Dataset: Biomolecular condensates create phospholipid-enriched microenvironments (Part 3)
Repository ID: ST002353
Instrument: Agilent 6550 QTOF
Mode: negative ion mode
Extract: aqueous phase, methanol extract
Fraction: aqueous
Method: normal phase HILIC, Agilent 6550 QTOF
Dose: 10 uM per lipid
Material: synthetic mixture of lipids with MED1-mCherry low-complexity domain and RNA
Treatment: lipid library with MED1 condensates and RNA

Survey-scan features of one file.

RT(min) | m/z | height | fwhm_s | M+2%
16.95 | 117.020 | 2.3e4 | 25 | -
16.95 | 294.890 | 8.7e3 | 22 | -
16.95 | 306.963 | 7.4e3 | 47 | -
16.95 | 133.013 | 5.3e3 | 7 | -
16.95 | 42.001 | 5.2e3 | 12 | -
16.95 | 609.954 | 5.1e3 | 11 | -
16.95 | 36.965 | 4.7e3 | 6 | -
16.95 | 352.858 | 4.4e3 | 14 | -
16.97 | 235.954 | 2.1e4 | 22 | -
16.97 | 288.910 | 1.4e4 | 17 | -
16.97 | 351.220 | 6.8e3 | 32 | -
16.97 | 253.143 | 4.9e3 | 19 | -
16.97 | 531.000 | 4.3e3 | 14 | -
16.97 | 458.993 | 4.1e3 | 6 | -
16.99 | 276.966 | 1.0e4 | 16 | -
16.99 | 73.030 | 5.6e3 | 21 | -
16.99 | 134.993 | 4.1e3 | 4 | -
17.00 | 370.868 | 1.8e4 | 30 | -
17.00 | 315.929 | 8.2e3 | 25 | -
17.00 | 142.996 | 8.2e3 | 27 | -
17.00 | 72.993 | 6.8e3 | 25 | -
17.00 | 359.034 | 5.9e3 | 5 | -
17.00 | 287.912 | 5.1e3 | 12 | -
17.00 | 372.867 | 4.4e3 | 12 | -
17.00 | 199.010 | 4.4e3 | 17 | -
17.02 | 286.951 | 1.3e4 | 39 | -
17.02 | 256.236 | 1.1e4 | 121 | -
17.02 | 182.987 | 7.5e3 | 9 | -
17.02 | 354.945 | 4.8e3 | 16 | -
17.02 | 178.994 | 4.5e3 | 6 | -
17.02 | 247.996 | 4.3e3 | 7 | -
17.02 | 189.973 | 4.1e3 | 14 | -
17.04 | 233.155 | 2.3e4 | 138 | -
17.04 | 152.007 | 8.2e3 | 36 | -
17.04 | 249.973 | 6.6e3 | 22 | -
17.04 | 199.170 | 6.6e3 | 40 | -
17.04 | 430.835 | 6.1e3 | 17 | -
17.04 | 159.066 | 6.1e3 | 23 | -
17.05 | 313.931 | 2.5e4 | 21 | -
17.05 | 391.908 | 8.4e3 | 19 | -
